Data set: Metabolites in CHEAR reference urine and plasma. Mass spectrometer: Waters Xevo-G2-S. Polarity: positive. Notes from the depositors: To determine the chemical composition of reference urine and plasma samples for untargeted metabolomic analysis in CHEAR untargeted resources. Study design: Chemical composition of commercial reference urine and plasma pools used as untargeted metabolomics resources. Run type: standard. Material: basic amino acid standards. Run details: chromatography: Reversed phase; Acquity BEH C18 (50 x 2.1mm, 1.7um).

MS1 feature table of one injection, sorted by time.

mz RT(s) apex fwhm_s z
390.038 312 4.8e2 9 -
144.005 312 3.9e2 7 -
266.940 312 2.3e2 8 -
390.078 313 7.5e2 9 -
168.083 313 3.9e2 7 -
353.987 313 3.7e2 30 -
365.140 313 2.1e2 7 -
172.112 314 9.1e2 53 -
525.101 314 8.9e2 21 -
194.521 314 4.9e2 8 -
399.035 314 4.8e2 22 -
186.527 314 4.5e2 8 -
174.954 314 4.3e2 12 -
236.069 314 4.3e2 13 -
502.104 314 4.0e2 7 -
158.002 314 3.6e2 13 -
388.034 314 3.5e2 9 -
350.898 314 2.6e2 8 -
172.116 315 6.6e2 9 -
157.084 315 5.6e2 7 -
272.033 315 4.9e2 9 -
503.113 315 3.9e2 10 -
174.965 315 2.7e2 9 -
110.025 316 1.1e3 6 -
251.077 316 7.7e2 11 -
399.024 316 6.7e2 23 -
280.088 316 4.5e2 12 -
239.072 316 3.7e2 8 -
102.536 316 3.6e2 9 -
350.971 316 3.3e2 9 -
90.527 318 9.6e2 8 -
547.092 318 5.8e2 24 -
278.885 318 4.6e2 6 -
104.108 318 3.4e2 32 -
297.020 318 3.3e2 7 -
569.068 319 9.4e2 11 -
239.060 319 4.5e2 12 -
130.966 319 3.7e2 26 -
842.101 319 2.2e2 11 -
569.076 320 1.0e3 8 1
413.088 320 1.0e3 10 -
110.017 320 5.1e2 6 -
139.019 320 3.9e2 19 -
388.029 320 3.0e2 13 -
501.144 320 2.7e2 5 -
288.905 321 4.7e2 13 -
432.004 321 4.5e2 20 -
144.989 321 4.0e2 8 -
372.053 322 5.6e2 6 -
221.024 322 4.5e2 5 -
350.987 322 4.0e2 8 -
570.060 322 2.4e2 5 -
112.016 323 5.1e2 16 -
297.026 323 4.8e2 13 -
143.069 323 4.4e2 8 -
320.115 323 4.1e2 13 -
526.117 323 2.5e2 7 -
266.928 323 2.4e2 16 -
585.040 324 7.2e2 17 -
261.110 324 6.2e2 10 -
275.067 324 3.9e2 9 -
171.099 324 3.8e2 9 -
278.891 325 4.9e2 9 -
364.021 325 4.7e2 12 -
140.068 325 4.3e2 39 -
261.094 325 3.7e2 9 -
128.062 325 3.2e2 6 -
312.006 326 1.0e3 14 -
261.114 326 7.1e2 5 -
195.525 326 6.3e2 8 -
184.991 326 4.2e2 15 -
266.943 326 4.0e2 6 -
363.122 327 9.6e2 7 -
280.100 327 9.5e2 9 -
501.095 327 8.9e2 13 -
525.119 327 7.0e2 16 -
184.987 327 6.8e2 18 -
372.080 327 6.5e2 8 -
413.095 327 6.4e2 6 -
425.984 327 6.2e2 7 -
239.069 327 5.2e2 7 -
327.971 327 4.4e2 9 -
157.079 327 4.3e2 22 -
252.215 327 4.1e2 5 -
157.095 327 3.9e2 30 -
399.008 327 2.3e2 7 -
372.065 328 9.8e2 22 -
186.535 328 9.4e2 19 -
195.542 328 5.4e2 25 -
255.938 328 5.3e2 5 -
282.907 328 4.7e2 13 -
503.101 328 4.1e2 4 -
276.047 328 4.0e2 10 -
586.041 328 3.0e2 9 -
271.040 329 6.5e2 6 -
541.060 329 4.6e2 8 -
362.138 329 4.4e2 6 -
172.103 329 3.7e2 10 -
111.039 329 2.7e2 13 -
139.986 330 1.0e3 14 -
178.117 330 9.6e2 7 -
172.957 330 9.5e2 21 -
157.089 330 8.2e2 21 -
178.131 330 5.7e2 6 -
525.110 330 5.6e2 27 -
168.014 330 5.5e2 14 -
156.081 330 5.1e2 7 -
327.983 330 3.1e2 5 -
620.146 331 9.0e2 9 -
585.048 331 6.0e2 22 -
139.019 331 5.4e2 12 -
519.110 331 4.3e2 5 -
239.050 331 3.7e2 7 -
459.094 331 3.2e2 6 -
154.994 331 2.7e2 13 -
138.992 331 2.5e2 11 -
350.978 332 6.6e2 6 -
413.108 332 4.0e2 11 -
138.988 332 4.0e2 7 -
112.021 332 3.9e2 22 -
251.078 333 5.5e2 16 -
523.111 333 2.9e2 6 -
388.044 333 2.8e2 10 -
520.084 334 9.6e2 12 -
501.114 334 9.0e2 26 -
501.083 334 5.6e2 13 -
537.041 334 5.5e2 12 -
97.990 334 4.9e2 26 -
583.041 334 4.2e2 7 -
160.084 334 4.0e2 10 -
259.011 334 3.8e2 7 -
492.003 334 3.0e2 9 -
275.058 335 9.5e2 8 -
270.051 335 9.5e2 10 -
254.073 335 9.0e2 11 -
539.032 335 6.2e2 9 -
174.955 335 5.5e2 8 -
601.008 335 5.1e2 12 -
172.950 335 4.7e2 9 -
291.032 335 4.5e2 8 -
475.116 335 3.6e2 8 -
459.072 335 3.6e2 6 -
236.061 335 3.1e2 5 -
425.992 335 2.8e2 8 -
541.039 336 7.8e2 6 -
572.046 336 6.1e2 12 -
572.062 336 5.4e2 13 -
329.985 336 4.9e2 8 -
522.068 336 3.9e2 9 -
158.954 337 9.4e2 16 -
521.089 337 7.5e2 6 -
454.136 337 6.6e2 10 -
346.107 337 4.6e2 9 -
275.038 337 4.0e2 16 -
541.062 338 6.5e2 20 -
583.051 338 4.7e2 8 -
537.054 338 4.3e2 10 -
280.104 339 8.8e2 10 -
571.077 339 7.3e2 16 -
492.025 339 6.1e2 17 -
541.079 339 5.5e2 10 -
539.046 339 5.5e2 4 -
255.939 339 5.2e2 5 -
273.254 339 5.0e2 5 -
221.012 339 4.9e2 14 -
574.021 339 4.4e2 10 -
559.054 340 9.0e2 7 -
144.988 340 6.1e2 16 -
487.095 340 6.0e2 30 -
520.072 340 5.8e2 17 -
97.993 340 5.3e2 6 -
492.052 340 4.8e2 10 -
601.019 340 4.7e2 11 -
158.003 340 4.6e2 17 -
252.220 340 3.5e2 7 -
273.035 340 3.4e2 12 -
479.098 340 3.3e2 17 -
501.108 341 9.4e2 8 -
529.993 341 7.4e2 10 -
493.037 341 6.1e2 8 -
156.077 341 6.0e2 12 -
327.976 341 5.9e2 9 -
573.085 341 5.2e2 12 -
620.133 341 3.7e2 13 -
273.019 341 3.5e2 8 -
437.106 341 3.3e2 11 -
459.172 341 2.9e2 7 -
575.068 341 2.6e2 10 -
128.060 342 9.0e2 9 -
483.119 342 8.4e2 4 -
251.090 342 6.4e2 11 -
81.521 342 6.3e2 30 -
186.090 342 5.8e2 5 -
171.103 342 5.6e2 8 -
537.086 342 4.8e2 8 -
491.060 342 4.3e2 14 -
236.071 342 3.4e2 9 -
475.090 343 1.1e3 17 -
170.095 343 1.0e3 9 -
550.096 343 9.4e2 4 -
130.068 343 7.8e2 8 -
458.063 343 4.5e2 11 -
493.023 343 4.3e2 10 -
529.011 344 5.3e2 8 -
522.081 344 4.7e2 8 -
97.990 344 4.1e2 6 -
530.036 344 3.5e2 6 -
569.070 345 5.8e2 17 -
172.956 346 9.9e2 7 -
491.044 346 9.5e2 5 -
141.957 346 7.6e2 31 -
143.993 346 6.4e2 5 -
372.061 346 5.8e2 16 -
167.074 346 5.6e2 20 -
520.080 346 5.3e2 5 -
509.984 346 5.3e2 6 -
251.093 346 5.1e2 8 -
523.090 346 4.9e2 13 -
587.040 346 4.4e2 11 -
227.116 346 4.1e2 14 -
146.061 346 3.9e2 13 -
251.064 347 9.9e2 10 -
110.017 347 9.8e2 7 -
90.527 347 7.5e2 30 -
344.124 347 5.0e2 6 -
276.047 347 4.7e2 5 -
252.214 347 3.5e2 6 -
573.075 348 9.7e2 6 -
559.006 348 6.6e2 8 -
280.085 348 6.2e2 6 -
139.018 348 5.7e2 16 -
160.087 348 5.6e2 18 -
530.994 348 3.7e2 6 -
620.166 348 3.7e2 7 -
128.067 348 3.4e2 7 -
171.149 348 3.1e2 14 -
252.029 348 3.0e2 6 -
571.068 349 9.9e2 5 -
289.031 349 7.6e2 20 -
521.055 349 6.7e2 12 -
287.037 350 1.0e3 14 -
144.982 350 8.7e2 6 -
423.082 350 7.8e2 11 -
139.980 350 6.5e2 8 -
220.932 350 6.0e2 11 -
236.934 350 5.6e2 10 -
350.987 350 3.6e2 13 -
558.020 351 8.8e2 16 -
509.997 351 5.9e2 19 -
271.047 351 5.3e2 11 -
291.024 351 5.2e2 13 -
490.980 351 3.2e2 6 -
236.076 351 3.0e2 9 -
509.072 351 2.5e2 9 -
112.019 352 7.8e2 9 -
186.543 352 5.0e2 18 -
138.989 352 4.8e2 12 -
539.026 352 4.6e2 9 -
511.998 352 3.9e2 12 -
144.001 354 7.6e2 8 -
537.044 354 6.8e2 13 -
131.533 354 4.9e2 18 -
425.103 354 4.5e2 6 -
422.088 354 2.7e2 5 -
158.097 355 9.2e2 8 -
564.115 355 6.8e2 8 -
158.004 355 6.2e2 8 -
146.981 355 6.1e2 10 -
184.990 355 5.6e2 9 -
297.032 355 5.5e2 9 -
143.990 355 5.2e2 7 -
530.028 356 8.6e2 13 -
127.053 356 8.1e2 6 -
142.069 356 7.5e2 5 -
541.021 356 7.3e2 11 -
255.941 356 6.2e2 6 -
337.090 356 4.1e2 10 -
104.106 356 3.1e2 20 -
273.043 356 2.6e2 7 -
543.034 357 7.0e2 8 -
327.980 357 5.3e2 19 -
569.032 357 5.1e2 16 -
174.959 357 5.0e2 13 -
171.074 357 4.7e2 6 -
509.984 357 3.8e2 6 -
409.060 357 3.8e2 6 -
158.974 357 3.6e2 5 -
571.061 357 3.2e2 7 -
172.952 358 7.7e2 12 -
519.087 358 6.0e2 8 -
528.037 358 5.7e2 26 -
560.057 358 4.5e2 4 -
747.224 358 3.3e2 5 -
179.018 358 2.9e2 6 -
194.115 359 9.2e2 10 -
168.014 359 5.2e2 17 -
521.072 359 4.9e2 10 -
174.951 359 4.6e2 18 -
178.112 359 3.0e2 8 -
567.011 360 6.9e2 8 -
569.050 360 4.7e2 6 -
97.990 360 4.7e2 10 -
155.078 360 4.5e2 6 -
133.066 360 4.1e2 17 -
154.991 360 3.4e2 10 -
254.080 362 5.6e2 5 -
653.149 363 9.8e2 4 -
741.128 363 7.1e2 4 -
81.520 363 6.4e2 13 -
158.000 363 5.7e2 6 -
675.168 364 1.1e3 5 -
667.160 364 9.4e2 5 -
674.152 364 8.9e2 5 -
654.160 364 7.0e2 12 1
628.191 364 6.4e2 5 -
803.106 364 6.2e2 6 -
272.043 364 6.1e2 9 -
300.088 364 5.7e2 6 -
334.079 364 5.2e2 4 -
138.993 364 3.7e2 17 -
141.961 365 9.9e2 16 -
673.206 365 8.4e2 6 -
171.106 365 7.2e2 13 -
111.041 365 5.9e2 12 -
239.066 365 4.1e2 9 -
139.023 365 3.4e2 8 -
139.014 366 4.6e2 13 -
399.132 366 4.1e2 8 -
123.049 366 4.0e2 13 -
521.081 366 2.9e2 10 -
236.939 367 5.8e2 11 -
131.532 367 5.2e2 7 -
146.982 368 8.4e2 17 -
186.536 368 7.9e2 31 -
97.993 368 5.7e2 8 -
131.537 368 5.4e2 8 -
236.062 368 5.1e2 7 -
236.934 368 4.5e2 8 -
154.074 368 4.3e2 5 -
413.082 368 3.4e2 8 -
238.045 369 8.1e2 6 -
255.946 369 6.6e2 22 -
377.126 369 4.6e2 8 -
217.103 369 4.3e2 7 -
107.058 369 3.9e2 12 -
186.954 370 9.0e2 11 -
377.157 370 8.1e2 10 -
300.099 370 6.5e2 9 -
501.115 370 6.3e2 10 -
102.532 370 6.1e2 14 -
557.026 371 1.1e3 8 -
312.004 371 9.7e2 27 -
172.118 371 9.0e2 9 -
530.002 371 8.6e2 7 -
372.067 371 6.3e2 19 -
111.037 371 5.8e2 13 -
559.063 371 5.7e2 10 -
519.091 371 4.7e2 6 -
547.092 371 4.3e2 8 -
393.199 371 3.9e2 6 -
108.071 371 3.9e2 16 -
585.064 371 2.9e2 5 -
160.087 372 9.3e2 6 -
460.166 372 8.1e2 4 -
555.017 372 7.7e2 18 -
254.057 372 7.2e2 5 -
172.961 372 6.0e2 19 -
585.044 372 3.8e2 10 -
490.985 372 3.7e2 6 -
493.123 372 3.3e2 6 -
693.214 373 9.8e2 3 -
90.525 373 8.1e2 9 -
158.003 373 7.6e2 7 -
112.021 373 6.6e2 11 -
473.085 373 6.1e2 10 -
569.069 373 5.4e2 13 -
525.097 373 4.5e2 10 -
236.946 373 2.9e2 7 -
104.031 373 2.4e2 5 -
556.060 374 7.4e2 4 -
174.954 374 6.2e2 8 -
123.045 374 5.2e2 9 -
399.022 374 2.7e2 12 -
372.051 374 2.5e2 7 -
184.985 375 8.6e2 20 -
585.237 375 6.2e2 7 -
158.953 375 5.9e2 7 -
178.113 375 5.1e2 12 -
391.170 375 4.0e2 8 -
272.019 376 9.0e2 6 -
197.103 376 5.6e2 10 -
501.108 376 3.9e2 9 -
157.097 377 8.5e2 9 -
251.059 377 6.4e2 12 -
340.086 377 4.1e2 5 -
743.074 377 3.8e2 5 -
107.062 377 3.1e2 5 -
92.036 377 3.0e2 7 -
269.009 378 6.1e2 9 -
585.160 378 6.1e2 10 -
